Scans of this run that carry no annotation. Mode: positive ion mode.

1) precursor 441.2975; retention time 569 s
> 123.1158 46
> 151.0749 26
> 154.0595 26
> 173.0709 41
> 175.1107 41
> 181.0847 28
> 189.0897 43
> 197.0794 745
> 203.1055 89
> 217.1264 31
> 231.2107 135
> 237.1078 32
> 263.1268 51
> 341.2068 77
> 423.2917 279
> 441.3017 999

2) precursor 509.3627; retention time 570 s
> 95.0920 41
> 123.1205 46
> 154.9130 39
> 169.0860 54
> 169.1022 41
> 193.0861 29
> 195.0364 44
> 197.0821 565
> 199.1605 59
> 205.0845 30
> 211.1003 91
> 231.2150 48
> 348.8844 176
> 364.9178 40
> 427.2829 22
> 448.9969 144
> 450.9750 200
> 451.0005 100
> 477.3358 91
> 509.3626 999

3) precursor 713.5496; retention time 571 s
> 197.0816 74
> 383.3154 49
> 384.3200 62
> 411.3465 272
> 412.3512 388
> 439.3791 699
> 440.3808 999
> 467.4113 185
> 468.4137 367
> 495.4388 255
> 496.4442 439
> 523.4732 270
> 524.4749 707
> 551.5028 194
> 552.5064 622
> 579.5408 76
> 580.5385 299
> 608.5651 37
> 713.5513 283

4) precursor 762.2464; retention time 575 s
> 184.0770 131
> 264.2700 999
> 265.2736 126
> 280.2641 151
> 502.5005 304
> 502.5215 87
> 575.5032 124

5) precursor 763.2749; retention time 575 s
> 127.1277 61
> 184.0703 108
> 250.2505 172
> 268.2589 245
> 463.3965 58
> 465.3837 73
> 465.4029 59
> 467.4107 594
> 491.4103 592
> 493.4259 60
> 506.4851 92
> 519.4304 93
> 547.4743 111
> 575.5016 999
> 576.9101 33
> 601.5090 67
> 603.5433 100
> 658.9999 209

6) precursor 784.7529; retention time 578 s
> 184.0738 21
> 262.2534 44
> 264.2692 285
> 280.2632 19
> 500.4845 26
> 502.4976 208
> 528.5129 13
> 782.2431 9
> 784.7530 999

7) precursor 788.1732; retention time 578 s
> 184.0752 317
> 262.2504 225
> 263.2579 80
> 264.2662 999
> 264.2877 60
> 265.2709 226
> 266.2741 60
> 266.2877 40
> 280.2675 134
> 339.2924 68
> 491.4202 55
> 501.5156 55
> 502.4890 152
> 502.5040 83
> 503.4982 207
> 503.5188 83
> 601.5220 30
> 784.6501 431
> 784.7687 69

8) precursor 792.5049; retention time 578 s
> 263.2376 45
> 491.4095 343
> 492.4130 761
> 493.4196 879
> 494.4286 887
> 495.4313 636
> 518.4293 151
> 519.4330 158
> 520.4448 142
> 521.4493 107
> 547.4663 58
> 573.4906 49
> 574.4907 172
> 575.4950 200
> 576.5054 107
> 577.5078 107
> 601.5187 193
> 602.5218 781
> 603.5251 999
> 604.5396 43
> 774.6677 62
> 775.6680 241

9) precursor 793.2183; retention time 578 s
> 491.4076 229
> 492.4123 563
> 493.4183 714
> 494.4278 730
> 495.4319 687
> 496.4405 46
> 518.4294 106
> 519.4339 159
> 520.4443 108
> 521.4512 113
> 547.4589 60
> 549.4806 55
> 574.4911 115
> 575.4973 196
> 576.5032 75
> 577.5099 116
> 601.5182 97
> 602.5222 497
> 603.5246 999
> 604.5323 47
> 605.5420 71
> 775.6706 209

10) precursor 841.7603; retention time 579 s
> 203.1801 58
> 257.2129 63
> 269.2261 61
> 287.2371 85
> 337.2743 71
> 493.4243 254
> 494.4271 323
> 519.4409 672
> 520.4441 999
> 542.4281 114
> 543.4412 188
> 544.4430 329
> 574.4906 124
> 599.5026 70
> 600.5087 177
> 602.5228 122
> 623.5037 117
> 624.5068 319
> 652.5383 123
> 806.6716 58
> 824.6823 488
> 839.0444 56

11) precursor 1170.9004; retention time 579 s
> 568.3713 18
> 570.4009 12
> 600.4924 10
> 601.5180 314
> 603.5328 41
> 742.5371 188
> 744.5562 19
> 1167.1731 12
> 1170.8978 999

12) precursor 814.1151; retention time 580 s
> 184.0784 529
> 263.2613 37
> 264.2654 149
> 265.2831 186
> 303.2570 80
> 373.3542 59
> 467.4174 247
> 503.4209 103
> 519.4409 104
> 522.4568 105
> 523.4594 140
> 533.5381 141
> 539.5010 71
> 544.4713 36
> 599.4974 112
> 601.4875 224
> 601.5204 37
> 628.5325 287
> 689.5883 120
> 801.6783 999
> 801.6995 410
> 812.1110 174

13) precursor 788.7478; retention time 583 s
> 184.0738 266
> 250.2551 39
> 263.2392 38
> 268.2623 49
> 467.4115 74
> 489.4008 62
> 491.3759 40
> 491.4092 506
> 495.4415 103
> 506.4926 70
> 515.4111 36
> 523.4731 82
> 524.5086 46
> 546.4655 35
> 575.5092 37
> 577.5266 35
> 599.4998 331
> 601.5178 98
> 602.5220 48
> 603.5348 204
> 771.6509 143
> 788.7460 999

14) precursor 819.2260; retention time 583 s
> 263.2387 43
> 264.2415 32
> 517.4218 32
> 518.4272 100
> 519.4363 410
> 520.4437 915
> 521.4473 999
> 522.4565 84
> 523.4667 76
> 548.4756 51
> 549.4775 54
> 572.4700 33
> 573.4774 60
> 599.5001 112
> 600.5050 522
> 601.5090 845
> 602.5230 87
> 603.5249 136
> 783.6724 45
> 801.6851 537

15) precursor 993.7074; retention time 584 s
> 116.9685 83
> 168.9802 39
> 195.0358 999
> 337.2749 30
> 603.5300 34
> 648.4996 51
> 651.5234 32
> 652.5302 86
> 666.5048 50
> 669.5425 39
> 696.5656 76
> 949.7264 65
> 949.7723 225
> 949.8280 58
> 976.7966 172
> 993.7013 565

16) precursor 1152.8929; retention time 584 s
> 361.2737 124
> 364.2599 86
> 484.2820 21
> 570.3912 26
> 583.5061 68
> 724.5250 417
> 1152.8896 999

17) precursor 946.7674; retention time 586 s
> 491.3802 175
> 493.3851 154
> 599.5035 202
> 601.5179 574
> 602.5190 338
> 603.5286 588
> 604.5345 220
> 605.5421 284
> 615.5106 111
> 617.5098 182
> 619.5272 160
> 619.5719 118
> 629.5475 199
> 631.5598 249
> 645.5457 148
> 646.5457 643
> 647.5522 999
> 648.5627 378
> 649.5653 522
> 801.6808 129
> 911.7969 741
> 929.8041 279

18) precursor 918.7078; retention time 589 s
> 203.1791 50
> 269.2275 51
> 287.2370 59
> 335.2574 56
> 337.2740 135
> 573.4877 35
> 597.4865 999
> 599.5021 417
> 603.5319 245
> 605.5488 214
> 617.5127 462
> 619.5276 476
> 621.4857 505
> 623.5013 361
> 883.7081 38
> 901.7266 494

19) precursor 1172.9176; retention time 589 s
> 570.3881 24
> 603.5339 475
> 744.5507 328
> 1172.9159 999

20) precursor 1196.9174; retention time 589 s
> 341.3056 20
> 570.3932 17
> 603.5322 31
> 627.5338 388
> 768.5534 305
> 1196.9171 999

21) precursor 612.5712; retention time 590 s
> 137.0930 20
> 165.0913 411
> 184.2077 250
> 205.1222 22
> 429.3680 70
> 577.5167 33
> 612.5705 999

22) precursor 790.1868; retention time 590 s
> 265.2671 40
> 265.2758 242
> 266.2778 121
> 491.4081 495
> 492.4151 385
> 493.4302 319
> 503.5078 111
> 519.4439 396
> 575.4992 999
> 577.5192 239
> 601.5201 122
> 604.5320 61
> 771.6701 69

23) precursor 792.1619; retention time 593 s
> 257.2145 55
> 263.2358 65
> 491.4100 339
> 493.4255 272
> 494.4345 70
> 495.4411 999
> 519.4379 987
> 521.4599 89
> 523.4687 51
> 547.4742 476
> 575.5031 918
> 577.5269 48
> 603.5349 472
> 757.6744 45
> 775.6800 85
> 790.1672 35

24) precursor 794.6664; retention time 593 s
> 263.2367 54
> 264.2402 51
> 491.4094 93
> 492.4123 267
> 493.4181 314
> 494.4279 199
> 495.4383 515
> 496.4442 948
> 497.4470 867
> 519.4406 243
> 520.4438 751
> 521.4478 803
> 547.4700 84
> 548.4749 306
> 549.4787 382
> 575.5015 176
> 576.5070 671
> 577.5101 999
> 603.5338 62
> 604.5374 285
> 605.5416 517
> 777.6868 66

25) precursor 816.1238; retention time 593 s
> 184.0747 747
> 262.2509 30
> 263.2512 121
> 264.2661 61
> 265.2691 152
> 269.2645 31
> 285.1262 63
> 495.4390 41
> 501.1526 167
> 503.4731 167
> 519.4538 233
> 531.5208 172
> 569.4662 89
> 577.5364 90
> 797.6356 105
> 797.6606 699
> 797.6830 999

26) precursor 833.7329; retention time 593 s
> 183.1742 135
> 245.2257 88
> 247.2411 61
> 257.2101 100
> 263.2363 181
> 265.2520 163
> 319.2603 69
> 337.2707 69
> 339.2875 108
> 491.4099 59
> 519.4371 801
> 521.4521 844
> 545.4522 377
> 547.4694 523
> 549.4894 83
> 573.4832 489
> 575.4988 458
> 601.5145 915
> 603.5232 61
> 783.6801 57
> 801.6839 81
> 833.7256 999

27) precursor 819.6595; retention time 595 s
> 263.2373 44
> 519.4399 495
> 520.4435 743
> 521.4554 560
> 522.4586 839
> 524.4746 39
> 545.4550 94
> 546.4589 174
> 547.4711 111
> 548.4742 211
> 550.4896 31
> 573.4861 103
> 574.4897 246
> 575.5021 69
> 576.5051 151
> 601.5175 400
> 602.5215 999
> 604.5341 49
> 784.6893 38
> 802.6978 207
> 817.1201 41

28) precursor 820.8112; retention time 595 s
> 519.4389 262
> 520.4431 719
> 521.4490 922
> 522.4589 836
> 523.4619 790
> 545.4550 40
> 546.4575 153
> 547.4642 194
> 548.4752 166
> 549.4769 184
> 573.4850 40
> 574.4901 169
> 575.4940 247
> 576.5040 123
> 577.5075 148
> 601.5177 160
> 602.5209 664
> 603.5244 999
> 605.5417 41
> 785.6939 40
> 803.7000 249
> 818.1220 42

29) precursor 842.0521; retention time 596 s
> 97.1038 244
> 121.1009 91
> 165.0975 106
> 184.0748 363
> 262.2560 223
> 264.2716 313
> 275.2026 91
> 495.4367 245
> 505.4963 248
> 520.4406 188
> 543.4564 193
> 544.4426 257
> 547.4686 999
> 561.4467 196
> 561.5722 261
> 599.4957 202
> 600.5132 135
> 601.5005 203
> 601.5265 338
> 601.5839 405
> 613.4779 205
> 842.0519 320

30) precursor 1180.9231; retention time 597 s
> 361.2738 138
> 392.2923 105
> 484.2816 23
> 570.3895 24
> 611.5374 89
> 752.5565 458
> 1180.9198 999

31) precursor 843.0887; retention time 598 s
> 313.2509 96
> 495.4403 999
> 521.4565 158
> 523.4682 102
> 541.4304 81
> 543.4413 56
> 545.4527 269
> 545.4833 68
> 547.4665 221
> 562.5515 78
> 569.4510 260
> 575.5048 231
> 597.4833 77
> 597.5006 61
> 599.5010 389
> 600.5064 55
> 601.5165 126
> 603.5307 144
> 625.5179 181
> 807.6894 69
> 825.6965 391
> 827.7088 276

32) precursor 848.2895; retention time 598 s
> 263.2345 52
> 545.4553 48
> 547.4609 119
> 547.4837 56
> 548.4731 590
> 549.4798 999
> 550.4802 766
> 551.4996 54
> 552.4913 41
> 572.4773 42
> 573.4775 74
> 574.4814 68
> 576.4890 51
> 577.5104 91
> 599.5059 55
> 600.5042 230
> 601.5082 669
> 602.5130 580
> 603.5161 46
> 604.5328 61
> 830.7195 469
> 846.7514 43

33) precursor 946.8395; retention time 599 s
> 313.2534 52
> 337.2731 59
> 597.4856 170
> 599.5018 551
> 601.5164 30
> 603.5319 38
> 647.5025 33
> 647.5585 47
> 649.5176 999
> 651.5316 171
> 911.7493 42
> 929.7562 526
> 943.7780 32

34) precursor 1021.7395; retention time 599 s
> 116.9684 57
> 168.9814 57
> 195.0356 999
> 599.5009 82
> 674.5222 30
> 700.5347 106
> 949.7974 81
> 1018.6014 47
> 1021.7283 785

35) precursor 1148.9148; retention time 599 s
> 570.3864 30
> 579.5337 477
> 599.5078 15
> 720.5529 295
> 1148.9159 999

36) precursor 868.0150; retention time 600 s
> 241.2216 130
> 261.2272 181
> 262.2428 91
> 262.2599 136
> 263.2530 159
> 264.2660 228
> 417.2977 229
> 513.4861 254
> 523.4785 128
> 571.4689 402
> 573.4975 201
> 575.5149 201
> 586.5725 339
> 594.5176 137
> 597.4878 205
> 599.5015 857
> 615.5276 208
> 825.6375 322
> 835.7263 243
> 849.6985 490
> 853.7093 532
> 853.7361 999

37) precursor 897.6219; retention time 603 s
> 263.2369 66
> 337.2738 51
> 597.4867 95
> 598.4899 119
> 599.5009 999
> 600.5046 844
> 601.5192 141
> 602.5182 123
> 862.7344 66
> 879.7418 164
> 880.7437 583
> 894.9210 38

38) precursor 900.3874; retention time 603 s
> 263.2373 50
> 264.2397 37
> 337.2720 38
> 598.4882 67
> 599.4998 338
> 600.5044 756
> 601.5081 999
> 602.5121 903
> 603.5175 130
> 604.5273 50
> 880.7484 62
> 882.7513 511
> 883.7524 80
> 897.7723 34

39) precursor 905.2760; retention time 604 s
> 262.2505 191
> 311.2395 171
> 575.5118 233
> 599.4968 258
> 600.5115 139
> 601.5059 159
> 602.5130 358
> 605.5353 319
> 605.5551 319
> 621.4938 283
> 621.6011 121
> 622.4929 303
> 623.4887 404
> 623.6108 121
> 624.4883 324
> 624.6044 121
> 631.4999 163
> 642.6189 164
> 886.8542 999
> 887.7663 338
> 903.7205 668
> 903.7462 456

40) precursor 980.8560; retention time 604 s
> 102.0948 185
> 102.1296 63
> 184.0788 77
> 277.2179 56
> 599.5002 328
> 601.5115 249
> 613.4716 154
> 613.4963 84
> 614.4753 168
> 614.5084 56
> 685.6257 342
> 686.6218 400
> 699.5780 90
> 700.5925 175
> 786.5950 95
> 831.2167 130
> 893.7192 68
> 962.7603 158
> 962.7950 140
> 963.7567 403
> 977.7286 141
> 980.8659 999

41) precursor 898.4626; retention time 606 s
> 263.2379 30
> 337.2736 34
> 548.4750 34
> 575.5016 99
> 576.5067 214
> 577.5092 75
> 597.4877 51
> 598.4892 130
> 599.5022 452
> 600.5065 999
> 601.5110 482
> 602.5211 164
> 603.5250 67
> 624.5079 53
> 625.5096 32
> 652.5378 31
> 862.7382 31
> 880.7468 340
> 881.7495 304

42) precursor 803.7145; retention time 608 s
> 193.1966 20
> 263.2360 37
> 285.2383 38
> 313.2700 47
> 454.4464 26
> 519.4393 39
> 521.4540 72
> 523.4714 511
> 547.4708 320
> 575.5017 320
> 577.5118 21
> 603.5291 88
> 603.5579 19
> 614.5595 36
> 785.6935 99
> 785.7295 24
> 786.7017 32
> 801.1483 16
> 803.7084 999

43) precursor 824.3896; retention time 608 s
> 265.2509 102
> 521.4426 59
> 521.4626 178
> 522.4456 285
> 523.4498 143
> 523.4719 92
> 524.4787 703
> 525.4759 681
> 526.4780 915
> 547.4689 110
> 548.4769 390
> 549.4788 890
> 550.4796 999
> 551.4990 366
> 576.5102 200
> 577.5045 875
> 578.5126 958
> 579.5099 188
> 604.5316 77
> 605.5431 771
> 606.5414 328
> 606.5651 115

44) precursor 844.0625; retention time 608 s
> 165.0914 138
> 262.2609 293
> 263.2571 498
> 264.2601 284
> 298.1218 125
> 415.3556 159
> 505.4967 244
> 546.4609 113
> 549.4834 198
> 558.5410 199
> 561.4412 171
> 563.4155 586
> 577.4184 289
> 585.5667 233
> 587.5819 146
> 600.5139 177
> 601.5027 222
> 603.5314 118
> 614.6237 179
> 825.6823 917
> 825.7160 133
> 826.7188 999

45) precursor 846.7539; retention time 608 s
> 211.2047 53
> 245.2255 54
> 263.2358 157
> 265.2512 69
> 285.2414 61
> 339.2881 55
> 545.4555 54
> 547.4684 999
> 548.4646 86
> 549.4838 904
> 550.4751 157
> 573.4835 644
> 575.4989 672
> 577.5151 68
> 601.5146 986
> 602.5574 95
> 603.5268 129
> 629.5470 48
> 811.7137 93
> 829.7232 411
> 844.0695 70
> 846.7495 428

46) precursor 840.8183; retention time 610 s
> 262.2528 251
> 263.1979 9
> 264.2683 17
> 368.3984 11
> 392.3815 17
> 584.5653 86
> 584.5952 10
> 612.6085 142
> 655.5621 55
> 838.0462 16
> 838.1279 16
> 840.8132 999

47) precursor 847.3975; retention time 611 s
> 263.2382 52
> 285.2421 32
> 545.4583 36
> 547.4708 801
> 548.4738 317
> 549.4874 999
> 550.4911 386
> 551.5002 58
> 573.4876 532
> 574.4894 184
> 575.5032 505
> 576.5071 173
> 577.5154 66
> 601.5181 774
> 602.5235 312
> 603.5301 32
> 829.7272 149
> 830.7300 149

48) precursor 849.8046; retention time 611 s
> 547.4659 144
> 548.4731 328
> 549.4794 885
> 550.4832 999
> 551.4940 852
> 552.4984 646
> 553.5070 54
> 554.5162 56
> 573.4818 45
> 574.4905 175
> 575.4918 489
> 576.4974 611
> 577.5103 452
> 578.5123 379
> 579.5275 66
> 601.5187 90
> 601.6180 48
> 602.5213 286
> 603.5245 732
> 604.5270 774
> 814.7227 60
> 832.7366 282

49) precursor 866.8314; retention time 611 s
> 236.2383 6
> 262.2522 125
> 264.2681 60
> 340.3568 6
> 364.3591 10
> 527.4862 8
> 584.5709 58
> 586.5891 49
> 610.5942 28
> 612.6021 63
> 831.7591 10
> 851.7098 13
> 863.8998 7
> 864.0656 11
> 866.8285 999

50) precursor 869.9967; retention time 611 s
> 187.1135 81
> 262.2504 525
> 263.2567 908
> 264.2585 383
> 264.2725 575
> 265.2741 767
> 275.2232 391
> 564.4962 420
> 575.4935 707
> 575.5392 141
> 585.5844 285
> 586.5919 999
> 587.5899 571
> 588.5967 643
> 589.5234 286
> 613.5045 584
> 684.5989 462
> 852.7045 688

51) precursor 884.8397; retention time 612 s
> 239.2347 84
> 245.2231 79
> 263.2340 160
> 313.2745 102
> 337.2703 73
> 563.4999 235
> 573.4827 334
> 575.4984 999
> 577.5115 112
> 585.4824 75
> 587.5008 133
> 589.5192 64
> 599.4983 957
> 601.5112 393
> 602.5108 61
> 603.5297 62
> 625.5148 104
> 837.7253 62
> 855.7342 192
> 866.7555 63
> 866.8333 165
> 867.7366 142

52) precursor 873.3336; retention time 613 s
> 263.2369 32
> 573.4868 91
> 575.5032 999
> 576.5061 48
> 577.5142 42
> 599.5034 617
> 600.5077 31
> 601.5185 68
> 855.7433 233

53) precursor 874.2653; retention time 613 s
> 573.4855 46
> 574.4913 81
> 575.5029 511
> 576.5070 999
> 577.5145 34
> 578.5207 46
> 599.5031 277
> 600.5065 640
> 601.5145 39
> 602.5209 63
> 856.7469 316

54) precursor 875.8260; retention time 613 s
> 263.2358 33
> 264.2407 35
> 574.4919 44
> 575.4978 242
> 576.5055 639
> 577.5093 999
> 578.5137 772
> 579.5227 36
> 599.5038 56
> 600.5060 296
> 601.5097 604
> 602.5135 530
> 603.5238 61
> 604.5284 64
> 840.7422 42
> 857.7520 32
> 858.7546 565
> 872.9942 31

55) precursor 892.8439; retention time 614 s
> 262.2529 188
> 392.3912 11
> 612.6056 195
> 874.8511 8
> 892.8477 999

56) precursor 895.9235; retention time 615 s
> 262.2542 185
> 263.2561 413
> 264.2616 123
> 265.2685 60
> 337.2749 87
> 525.4685 145
> 543.4773 82
> 575.4899 59
> 598.4865 131
> 599.5023 409
> 599.5319 127
> 601.5197 194
> 603.5323 96
> 613.4808 230
> 613.6108 82
> 614.6158 332
> 615.4891 121
> 615.6207 184
> 781.6339 81
> 877.7366 184
> 878.7480 96
> 881.7587 999

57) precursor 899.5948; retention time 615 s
> 263.2376 65
> 265.2532 31
> 337.2745 36
> 339.2899 39
> 599.5024 734
> 600.5065 593
> 601.5173 999
> 602.5215 745
> 603.5358 70
> 604.5361 70
> 864.7526 66
> 881.7589 149
> 882.7614 539
> 896.9355 40

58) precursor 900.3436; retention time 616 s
> 263.2372 35
> 599.5033 331
> 600.5070 661
> 601.5184 560
> 602.5216 999
> 603.5319 32
> 604.5373 45
> 864.7512 41
> 882.7628 336

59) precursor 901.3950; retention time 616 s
> 263.2374 30
> 599.5023 174
> 600.5073 539
> 601.5131 849
> 602.5226 943
> 603.5264 999
> 604.5341 76
> 605.5400 38
> 865.7522 48
> 883.7670 494
> 884.7683 31

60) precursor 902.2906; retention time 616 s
> 599.5008 69
> 600.5065 315
> 601.5115 651
> 602.5189 935
> 603.5269 999
> 604.5283 840
> 605.5386 43
> 866.7601 56
> 884.7701 584

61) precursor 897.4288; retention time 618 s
> 263.2361 50
> 549.4783 37
> 551.5016 178
> 552.5004 71
> 552.5223 40
> 575.5036 143
> 576.5046 63
> 597.4835 51
> 599.5020 999
> 600.5059 463
> 601.5261 284
> 602.5234 57
> 603.5259 64
> 623.5062 145
> 625.5236 65
> 782.6439 39
> 854.7224 306
> 879.7365 165
> 879.7816 49
> 880.7228 41
> 880.7483 145
> 881.7572 129

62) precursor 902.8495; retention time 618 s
> 263.2372 33
> 264.2384 32
> 577.5123 67
> 578.5152 71
> 579.5212 68
> 580.5209 39
> 599.4999 41
> 600.5026 203
> 601.5102 501
> 602.5137 786
> 603.5231 999
> 604.5273 891
> 605.5278 693
> 606.5425 95
> 607.5444 40
> 627.5308 56
> 628.5261 64
> 629.5322 73
> 867.7609 86
> 884.7662 52
> 885.7722 765
> 899.9373 45

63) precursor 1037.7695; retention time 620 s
> 195.0365 177
> 547.4291 21
> 575.4937 22
> 603.5439 33
> 651.5358 25
> 879.7242 76
> 892.7383 41
> 937.6797 14
> 979.7866 42
> 1037.7668 999

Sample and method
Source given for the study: Homo sapiens/Rattus norvegicus
Sample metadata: method: QTOF positive mode
Dataset: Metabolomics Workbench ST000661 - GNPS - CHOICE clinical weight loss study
